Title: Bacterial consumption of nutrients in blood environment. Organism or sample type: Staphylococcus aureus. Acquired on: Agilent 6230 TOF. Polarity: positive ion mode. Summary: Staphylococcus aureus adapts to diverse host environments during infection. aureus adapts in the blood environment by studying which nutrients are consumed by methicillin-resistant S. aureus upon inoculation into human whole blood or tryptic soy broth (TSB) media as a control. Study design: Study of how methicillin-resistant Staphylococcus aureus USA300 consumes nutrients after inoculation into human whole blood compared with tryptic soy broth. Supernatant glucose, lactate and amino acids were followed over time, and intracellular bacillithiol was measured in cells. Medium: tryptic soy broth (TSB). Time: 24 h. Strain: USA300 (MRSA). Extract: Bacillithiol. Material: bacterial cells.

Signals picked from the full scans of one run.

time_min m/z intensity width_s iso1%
1.18 125.095 4.2e4 7 -
1.18 229.131 3.9e4 8 -
1.18 279.101 3.9e4 4 -
1.18 531.391 3.4e4 7 52
1.18 1061.491 3.3e4 8 69
1.18 266.238 3.0e4 4 -
1.18 57.070 2.8e4 15 -
1.18 482.407 2.6e4 4 -
1.18 98.096 2.5e4 8 -
1.18 1005.433 2.2e4 7 63
1.18 344.229 2.1e4 9 -
1.18 452.379 2.0e4 4 -
1.18 200.097 1.9e4 14 -
1.18 448.260 1.7e4 11 -
1.18 93.091 1.6e4 20 -
1.18 1117.553 1.2e4 4 -
1.18 507.232 9.2e3 17 -
1.20 461.283 4.8e4 5 -
1.20 73.065 4.6e4 24 -
1.20 107.106 4.3e4 24 -
1.20 184.172 2.8e4 7 -
1.20 321.234 2.7e4 5 -
1.20 369.250 2.6e4 7 -
1.20 526.434 2.4e4 6 -
1.20 305.173 2.0e4 11 -
1.20 415.050 1.8e4 13 -
1.20 202.219 1.8e4 14 -
1.20 440.222 1.6e4 13 -
1.20 110.061 1.5e4 6 -
1.20 312.119 1.4e4 13 -
1.20 71.050 1.4e4 19 -
1.20 142.126 1.3e4 4 -
1.20 394.249 1.2e4 20 -
1.20 520.341 1.2e4 10 -
1.20 838.351 1.0e4 6 -
1.20 565.369 1.0e4 4 -
1.22 243.143 5.3e4 18 -
1.22 114.055 4.8e4 3 -
1.22 242.130 3.5e4 10 -
1.22 559.522 2.3e4 7 -
1.22 263.191 2.2e4 5 -
1.22 312.237 2.2e4 10 -
1.22 173.122 2.1e4 7 -
1.22 406.330 1.8e4 8 -
1.22 225.114 1.6e4 7 -
1.22 393.219 1.4e4 16 -
1.22 767.565 1.2e4 14 -
1.22 882.376 9.3e3 5 -
1.23 128.112 4.6e4 6 -
1.23 132.104 3.1e4 8 -
1.23 575.415 2.2e4 5 -
1.23 203.166 2.0e4 10 -
1.23 485.266 1.7e4 23 -
1.23 964.470 1.0e4 16 -
1.25 887.570 4.9e4 4 -
1.25 116.069 3.0e4 20 -
1.25 186.146 2.7e4 7 -
1.25 570.460 2.2e4 5 -
1.25 205.074 1.9e4 4 -
1.25 551.508 1.6e4 17 -
1.25 476.329 1.6e4 10 -
1.25 263.111 1.4e4 10 -
1.25 150.093 1.2e4 5 -
1.25 411.196 1.2e4 7 -
1.25 397.227 9.2e3 17 -
1.27 185.157 5.4e4 5 -
1.27 924.660 4.9e4 4 55
1.27 471.279 4.6e4 5 -
1.27 172.127 3.5e4 9 -
1.27 168.141 3.3e4 5 -
1.27 493.262 3.1e4 5 -
1.27 228.095 2.8e4 8 -
1.27 299.265 2.8e4 5 -
1.27 152.073 1.8e4 6 -
1.27 279.219 1.8e4 4 -
1.27 717.350 1.5e4 9 -
1.27 578.389 8.9e3 16 -
1.28 387.244 4.7e4 4 -
1.28 112.039 4.0e4 7 -
1.28 216.093 3.5e4 7 -
1.28 99.081 2.9e4 8 -
1.28 104.072 2.6e4 7 -
1.28 125.132 2.3e4 3 -
1.28 170.084 1.8e4 8 -
1.28 388.254 1.7e4 8 -
1.28 264.112 1.5e4 8 -
1.30 148.134 4.5e4 24 -
1.30 162.150 4.0e4 21 -
1.30 324.119 3.3e4 4 -
1.30 176.058 2.9e4 9 -
1.30 271.157 2.6e4 4 -
1.30 517.255 2.2e4 18 -
1.30 249.177 1.5e4 6 -
1.30 329.289 1.2e4 9 -
1.30 276.121 1.1e4 8 -
1.32 55.054 4.9e4 8 -
1.32 175.171 4.1e4 13 -
1.32 189.188 3.8e4 6 -
1.32 764.555 3.5e4 6 54
1.32 370.227 2.3e4 16 -
1.32 305.169 1.8e4 9 -
1.32 55.029 1.7e4 24 -
1.32 83.084 1.7e4 13 -
1.32 120.049 1.2e4 10 -
1.32 786.533 1.1e4 6 -
1.32 274.175 1.0e4 8 -
1.32 217.189 1.0e4 10 -
1.32 1064.492 9.1e3 4 -
1.32 87.082 8.7e3 10 -
1.32 1006.435 7.6e3 4 -
1.33 809.584 4.0e4 6 60
1.33 149.120 3.6e4 15 -
1.33 944.718 2.0e4 7 67
1.33 149.083 1.7e4 11 -
1.33 845.525 1.1e4 6 -
1.33 520.351 9.6e3 11 -
1.33 750.407 9.0e3 6 -
1.35 1001.788 1.8e4 7 46
1.35 820.537 1.3e4 7 -
1.35 270.114 9.1e3 8 -
1.35 794.515 8.7e3 7 -
1.35 719.357 7.7e3 9 -
1.35 806.521 6.9e3 4 -
1.35 97.101 6.0e3 7 -
1.37 202.100 2.4e4 5 -
1.37 104.034 6.6e3 8 -
1.38 384.347 3.5e4 7 -
1.38 792.499 7.2e3 5 -
1.38 793.503 6.7e3 6 -
1.38 64.076 6.6e3 9 -
1.40 395.367 1.1e4 17 -
1.40 327.289 6.0e3 4 -
1.43 294.215 2.7e4 98 -
1.43 613.575 1.1e4 7 64
1.43 391.292 1.1e4 5 -
1.43 295.222 6.5e3 9 -
1.43 515.417 6.4e3 8 -
1.45 269.107 4.7e4 15 23
1.45 172.122 2.6e4 8 -
1.45 228.202 1.4e4 10 -
1.45 285.104 1.2e4 11 -
1.45 518.350 1.1e4 14 -
1.45 200.060 9.9e3 7 -
1.45 421.360 9.5e3 9 -
1.45 413.223 9.2e3 11 -
1.45 517.357 8.5e3 10 -
1.45 519.359 8.2e3 7 -
1.45 363.312 6.5e3 10 -
1.45 293.186 6.1e3 6 -
1.47 565.567 2.8e4 10 39
1.47 249.115 1.5e4 12 -
1.47 189.104 1.4e4 7 -
1.47 219.063 8.4e3 6 -
1.47 459.313 7.9e3 6 -
1.47 296.265 7.4e3 8 -
1.48 438.384 2.1e4 183 -
1.48 399.256 2.0e4 15 -
1.48 232.091 1.7e4 11 -
1.48 218.154 1.5e4 11 -
1.48 174.086 1.2e4 5 -
1.48 593.595 6.2e3 7 -
1.50 299.265 5.0e4 5 -
1.50 495.312 4.5e4 4 -
1.50 527.340 3.3e4 4 -
1.50 535.306 2.7e4 6 41
1.50 901.585 2.3e4 4 -
1.50 570.459 2.0e4 5 -
1.50 556.445 1.9e4 4 -
1.50 482.411 1.4e4 124 -
1.50 526.437 1.3e4 105 -
1.50 580.320 1.3e4 173 -
1.50 546.401 1.0e4 5 -
1.50 468.395 8.1e3 5 -
1.52 302.140 5.3e4 7 -
1.52 127.050 4.3e4 3 -
1.52 449.304 3.9e4 5 -
1.52 523.344 3.0e4 5 -
1.52 938.676 2.9e4 6 57
1.52 673.323 2.8e4 236 41
1.52 72.045 2.4e4 4 -
1.52 717.349 2.3e4 233 -
1.52 668.369 2.0e4 90 -
1.52 100.039 1.8e4 12 -
1.52 712.394 1.8e4 89 -
1.52 128.071 1.3e4 8 -
1.52 756.416 1.2e4 87 -
1.52 630.304 9.5e3 13 -
1.53 943.631 4.5e4 7 54
1.53 185.096 4.0e4 14 -
1.53 268.218 2.9e4 4 -
1.53 127.111 2.8e4 6 -
1.53 70.068 2.7e4 6 -
1.53 142.123 2.7e4 6 -
1.53 952.691 2.0e4 9 55
1.53 181.108 1.6e4 20 -
1.53 176.134 1.5e4 9 -
1.55 190.111 5.1e4 5 -
1.55 84.044 3.6e4 5 -
1.55 112.075 3.4e4 6 -
1.55 174.081 3.1e4 4 -
1.55 443.173 2.4e4 4 -
1.55 688.523 2.2e4 4 -
1.55 246.108 2.0e4 7 -
1.55 693.474 1.5e4 5 -
1.55 366.176 1.3e4 6 -
1.55 310.128 1.3e4 8 -
1.55 393.212 1.2e4 13 -
1.55 371.135 1.1e4 18 -
1.55 476.320 1.0e4 31 -
1.57 957.646 4.9e4 10 56
1.57 208.064 4.4e4 4 -
1.57 616.468 3.8e4 5 36
1.57 135.105 3.8e4 7 -
1.57 106.046 3.6e4 7 -
1.57 296.139 3.2e4 7 -
1.57 140.076 2.8e4 10 -
1.57 406.335 2.6e4 12 -
1.57 537.395 2.4e4 8 -
1.57 272.124 2.4e4 8 -
1.57 823.310 2.3e4 103 46
1.57 271.133 2.2e4 5 -
1.57 483.171 2.2e4 3 -
1.57 249.096 2.1e4 4 -
1.57 195.160 2.1e4 4 -
1.57 244.126 2.1e4 6 -
1.57 181.145 2.0e4 11 -
1.57 255.106 1.9e4 5 -
1.57 565.369 1.8e4 38 -
1.57 551.360 1.7e4 110 -
1.57 197.123 1.6e4 4 -
1.57 587.553 1.4e4 11 -
1.57 437.217 1.3e4 6 -
1.57 285.114 1.3e4 7 -
1.57 303.138 1.2e4 8 -
1.57 769.306 1.1e4 15 -
1.57 483.263 1.1e4 6 -
1.57 436.233 1.1e4 9 -
1.57 437.294 1.1e4 14 -
1.57 113.106 1.1e4 31 -
1.57 434.258 9.8e3 6 -
1.57 402.186 7.8e3 16 -
1.58 278.122 5.0e4 4 -
1.58 128.107 3.7e4 18 -
1.58 719.421 3.2e4 4 -
1.58 621.423 3.1e4 5 -
1.58 148.063 2.7e4 5 -
1.58 435.207 2.4e4 72 -
1.58 276.151 2.2e4 6 -
1.58 561.237 2.0e4 48 -
1.58 462.219 1.6e4 39 -
1.58 368.156 1.2e4 4 -
1.58 458.381 8.5e3 13 -
1.60 679.459 3.6e4 7 -
1.60 674.507 3.2e4 6 -
1.60 144.102 3.1e4 5 -
1.60 203.109 2.8e4 7 -
1.60 400.182 2.1e4 5 -
1.60 700.452 2.0e4 4 -
1.60 832.527 2.0e4 5 -
1.60 451.309 1.5e4 11 -
1.60 283.129 1.1e4 7 -
1.60 151.128 9.1e3 12 -
1.62 196.101 4.2e4 5 -
1.62 90.055 3.6e4 10 -
1.62 288.116 3.6e4 4 -
1.62 164.094 3.5e4 6 -
1.62 358.987 3.0e4 14 -
1.62 471.116 2.3e4 35 -
1.62 115.088 2.2e4 7 -
1.62 387.189 1.4e4 4 -
1.62 138.056 1.1e4 4 -
1.62 660.316 8.3e3 11 -
1.63 237.164 5.2e4 5 -
1.63 159.081 4.4e4 5 -
1.63 691.391 4.1e4 5 37
1.63 281.118 4.0e4 9 26
1.63 298.135 3.3e4 8 -
1.63 217.116 1.8e4 6 -
1.63 473.112 1.4e4 16 -
1.63 91.075 1.3e4 7 -
1.63 174.148 1.2e4 17 -
1.63 310.203 9.4e3 4 -
1.63 732.545 9.0e3 6 -
1.63 341.273 8.7e3 8 -
1.63 479.287 8.7e3 35 -
1.63 432.276 7.6e3 27 -
1.65 654.230 5.2e4 10 33
1.65 676.212 4.3e4 11 35
1.65 269.108 4.0e4 10 -
1.65 711.097 3.8e4 226 -
1.65 200.097 3.5e4 11 -
1.65 354.130 3.3e4 8 -
1.65 677.374 3.0e4 4 -
1.65 291.197 3.0e4 10 28
1.65 665.436 2.8e4 7 39
1.65 517.253 2.3e4 21 -
1.65 453.214 2.1e4 11 -
1.65 92.071 1.9e4 7 -
1.65 167.128 1.6e4 5 -
1.65 376.195 1.2e4 14 -
1.65 125.087 1.2e4 7 -
1.65 513.276 1.1e4 4 -
1.65 98.060 1.1e4 9 -
1.65 279.108 1.0e4 7 -
1.65 377.199 9.8e3 7 -
1.65 400.316 9.6e3 10 -
1.65 341.222 9.2e3 9 -
1.65 497.274 9.1e3 94 -
1.65 93.091 8.9e3 12 -
1.65 83.060 8.7e3 8 -
1.65 578.383 7.2e3 7 -
1.67 292.098 5.4e4 5 -
1.67 309.117 4.7e4 5 -
1.67 227.108 3.0e4 10 -
1.67 205.086 2.6e4 6 -
1.67 329.154 2.4e4 6 -
1.67 660.492 2.4e4 7 -
1.67 178.114 2.1e4 9 -
1.67 127.049 1.9e4 5 -
1.67 468.170 1.7e4 4 -
1.67 221.133 1.7e4 5 -
1.67 169.069 1.6e4 79 -
1.67 235.141 1.3e4 4 -
1.67 156.068 1.2e4 4 -
1.67 307.169 1.1e4 5 -
1.67 161.127 1.1e4 10 -
1.67 359.232 1.1e4 4 -
1.67 195.126 1.1e4 14 -
1.67 295.110 9.7e3 4 -
1.67 280.153 8.7e3 6 -
1.67 71.050 7.6e3 7 -
1.67 765.485 7.2e3 8 -
1.68 129.103 5.0e4 13 -
1.68 358.239 3.9e4 6 -
1.68 88.040 3.5e4 13 -
1.68 234.103 3.2e4 8 -
1.68 317.275 3.2e4 6 -
1.68 131.109 3.0e4 18 -
1.68 723.496 1.6e4 7 -
1.68 245.085 1.5e4 5 -
1.68 128.072 1.2e4 5 -
1.68 260.120 8.7e3 6 -
1.68 146.982 6.8e3 10 -
1.70 649.345 3.5e4 6 36
1.70 173.095 1.8e4 7 -
1.70 225.111 1.7e4 10 -
1.70 877.420 1.4e4 239 -
1.70 145.125 1.2e4 4 -
1.70 464.350 1.1e4 7 -
1.70 129.060 1.1e4 10 -
1.70 182.132 9.4e3 12 -
1.70 402.167 9.3e3 8 -
1.70 644.388 9.3e3 4 -
1.70 719.356 7.2e3 7 -
1.70 313.239 7.0e3 7 -
1.72 130.087 3.6e4 25 -
1.72 175.101 3.1e4 27 -
1.72 554.213 2.8e4 5 -
1.72 163.130 2.1e4 10 -
1.72 165.115 1.9e4 16 -
1.72 165.147 1.4e4 21 -
1.72 135.110 1.4e4 18 -
1.72 520.416 1.3e4 11 -
1.72 199.091 1.3e4 6 -
1.72 179.164 8.2e3 13 -
1.72 255.100 8.1e3 14 -
1.72 533.399 7.9e3 56 -
1.72 103.127 6.5e3 7 -
1.72 518.257 6.2e3 9 -
1.72 297.295 6.2e3 4 -
1.73 155.120 4.8e4 6 -
1.73 115.090 3.6e4 4 -
1.73 75.097 3.5e4 22 -
1.73 306.166 2.4e4 15 -
1.73 103.082 1.6e4 7 -
1.73 399.247 1.5e4 6 -
1.73 336.326 1.1e4 187 -
1.73 340.343 9.5e3 44 -
1.73 776.573 6.8e3 6 -
1.73 259.191 6.8e3 5 -
1.75 245.141 4.1e4 7 18
1.75 387.195 3.7e4 7 -
1.75 158.112 2.7e4 5 -
1.75 601.231 2.4e4 11 34
1.75 76.041 2.1e4 7 -
1.75 244.138 1.3e4 7 -
1.75 256.055 1.2e4 27 -
1.75 460.298 1.1e4 157 -
1.75 552.349 9.6e3 6 -
1.75 325.231 9.3e3 58 -
1.75 263.110 8.8e3 10 -
1.75 826.221 8.6e3 223 -
1.77 219.104 3.4e4 8 -
1.77 439.110 2.6e4 7 -
1.77 259.105 1.4e4 8 -
1.77 704.514 1.1e4 6 -
1.77 425.176 1.1e4 5 -
1.77 705.273 1.1e4 241 -
1.77 1085.470 1.0e4 295 -
1.77 319.145 9.9e3 5 -
